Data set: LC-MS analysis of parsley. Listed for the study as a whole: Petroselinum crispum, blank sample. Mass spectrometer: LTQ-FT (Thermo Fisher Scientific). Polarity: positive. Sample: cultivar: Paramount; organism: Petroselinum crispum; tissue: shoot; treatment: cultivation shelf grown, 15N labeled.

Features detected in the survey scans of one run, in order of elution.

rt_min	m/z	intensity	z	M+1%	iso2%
102.92	851.638	4.0e4	-	-	-
102.92	945.197	3.9e4	-	-	-
102.99	920.553	2.0e5	-	-	-
102.99	485.268	8.8e4	-	-	-
102.99	680.484	3.3e4	-	-	-
102.99	651.163	3.0e4	-	-	-
103.05	941.480	1.3e5	1	58	-
103.05	825.531	7.0e4	-	-	-
103.05	605.404	4.3e4	-	-	-
103.05	737.373	3.0e4	-	-	-
103.05	925.502	3.0e4	-	-	-
103.10	610.185	1.3e5	-	-	-
103.10	728.524	6.7e4	-	-	-
103.10	612.181	6.1e4	-	-	-
103.10	663.454	5.5e4	-	-	-
103.10	631.111	5.2e4	-	-	-
103.17	561.379	4.7e4	-	-	-
103.17	271.188	3.6e4	-	-	-
103.17	519.587	3.1e4	-	-	-
103.24	694.499	4.7e4	-	-	-
103.24	419.298	2.7e4	-	-	-
103.32	221.153	9.4e4	-	-	-
103.32	493.333	6.8e4	-	-	-
103.32	299.200	4.4e4	-	-	-
103.32	677.019	4.0e4	-	-	-
103.32	664.451	3.2e4	-	-	-
103.39	767.446	1.3e5	-	-	-
103.46	665.403	7.1e4	-	-	-
103.52	603.431	1.8e5	-	-	-
103.52	780.526	1.5e5	-	-	-
103.52	959.682	6.4e4	-	-	-
103.60	599.265	9.3e4	1	49	-
103.60	662.418	8.4e4	-	-	-
103.60	599.211	7.1e4	2	52	-
103.60	420.303	6.0e4	-	-	-
103.60	599.749	4.9e4	-	-	-
103.60	599.143	3.9e4	-	-	-
103.60	599.039	3.2e4	-	-	-
103.67	613.259	1.4e5	-	-	-
103.67	519.212	8.2e4	-	-	-
103.67	704.415	6.2e4	-	-	-
103.67	610.567	4.7e4	-	-	-
103.67	600.548	4.6e4	-	-	-
103.67	600.043	2.8e4	-	-	-
103.74	801.453	1.0e5	-	-	-
103.74	518.466	5.8e4	-	-	-
103.74	1122.373	4.8e4	-	-	-
103.81	661.411	2.0e5	-	-	-
103.81	843.098	9.1e4	-	-	-
103.81	614.740	8.2e4	-	-	-
103.81	561.197	7.9e4	-	-	-
103.81	825.530	7.6e4	-	-	-
103.81	599.576	7.1e4	2	47	-
103.81	967.423	6.8e4	-	-	-
103.81	747.093	6.3e4	-	-	-
103.81	181.122	5.4e4	-	-	-
103.81	599.645	5.1e4	2	71	-
103.81	663.389	4.6e4	-	-	-
103.81	598.866	2.7e4	-	-	-
103.81	600.188	2.5e4	-	-	-
103.88	631.400	1.6e5	-	-	-
103.88	585.421	1.3e5	-	-	-
103.88	1165.838	1.1e5	1	86	-
103.88	600.322	1.0e5	-	-	-
103.88	598.405	9.9e4	-	-	-
103.88	597.393	8.8e4	-	-	-
103.88	750.205	8.5e4	-	-	-
103.88	599.610	8.3e4	-	-	-
103.88	962.245	8.1e4	-	-	-
103.88	517.718	8.1e4	-	-	-
103.88	560.321	7.2e4	-	-	-
103.88	516.974	6.7e4	-	-	-
103.88	643.401	6.6e4	-	-	-
103.88	520.716	5.0e4	-	-	-
103.88	119.885	4.9e4	-	-	-
103.88	563.831	4.8e4	-	-	-
103.88	599.180	4.2e4	2	108	-
103.88	613.695	3.7e4	-	-	-
103.88	670.404	3.5e4	-	-	-
103.88	599.074	3.4e4	-	-	-
103.88	599.108	3.2e4	-	-	-
103.88	599.004	2.6e4	-	-	-
103.95	632.405	2.0e5	-	-	-
103.95	562.072	7.5e4	-	-	-
103.95	518.837	5.2e4	-	-	-
104.02	688.419	8.6e4	-	-	-
104.02	665.407	8.5e4	1	43	-
104.09	737.481	1.5e5	-	-	-
104.09	809.539	9.4e4	1	66	-
104.09	895.704	8.1e4	-	-	-
104.09	217.122	5.1e4	-	-	-
104.14	612.262	1.3e5	-	-	-
104.14	393.203	1.2e5	-	-	-
104.20	693.456	1.5e5	-	-	-
104.20	612.645	4.6e4	-	-	-
104.20	563.389	3.9e4	-	-	-
104.27	979.612	2.0e5	1	61	-
104.27	747.504	1.7e5	1	50	-
104.27	954.618	1.2e5	-	-	-
104.27	909.558	9.4e4	-	-	-
104.27	640.406	4.6e4	-	-	-
104.34	256.263	1.1e5	-	-	-
104.34	297.290	8.1e4	-	-	-
104.41	568.546	9.0e4	-	-	-
104.41	628.502	6.3e4	-	-	-
104.48	508.346	6.0e4	-	-	-
104.48	962.241	5.9e4	-	-	-
104.48	694.504	5.6e4	-	-	-
104.48	481.135	4.3e4	-	-	-
104.48	781.504	3.1e4	-	-	-
104.54	639.404	1.2e5	-	-	-
104.54	562.952	6.1e4	-	-	-
104.54	520.347	3.7e4	-	-	-
104.54	748.642	3.6e4	-	-	-
104.61	585.415	9.5e4	-	-	-
104.61	663.454	5.9e4	1	60	-
104.68	655.270	1.2e5	-	-	-
104.68	806.542	6.5e4	-	-	-
104.68	864.267	4.1e4	-	-	-
104.68	271.188	3.6e4	-	-	-
104.68	721.371	3.3e4	-	-	-
104.73	561.377	1.5e5	-	-	-
104.73	850.252	1.1e5	1	79	82
104.73	667.607	5.3e4	-	-	-
104.73	865.260	3.6e4	-	-	-
104.77	728.524	1.1e5	-	-	-
104.77	354.337	8.4e4	-	-	-
104.77	871.180	7.7e4	1	85	67
104.77	627.276	7.2e4	-	-	-
104.77	751.532	5.4e4	-	-	-
104.77	737.360	3.2e4	-	-	-
104.77	565.156	2.4e4	-	-	-
104.82	517.350	1.0e5	-	-	-
104.82	392.292	5.5e4	-	-	-
104.82	376.319	4.3e4	-	-	-
104.82	735.540	3.5e4	-	-	-
104.89	666.604	8.3e4	-	-	-
104.89	643.585	3.4e4	-	-	-
104.89	651.161	3.3e4	-	-	-
104.96	517.718	4.6e4	-	-	-
104.96	562.073	4.2e4	-	-	-
105.11	253.086	4.8e4	1	16	-
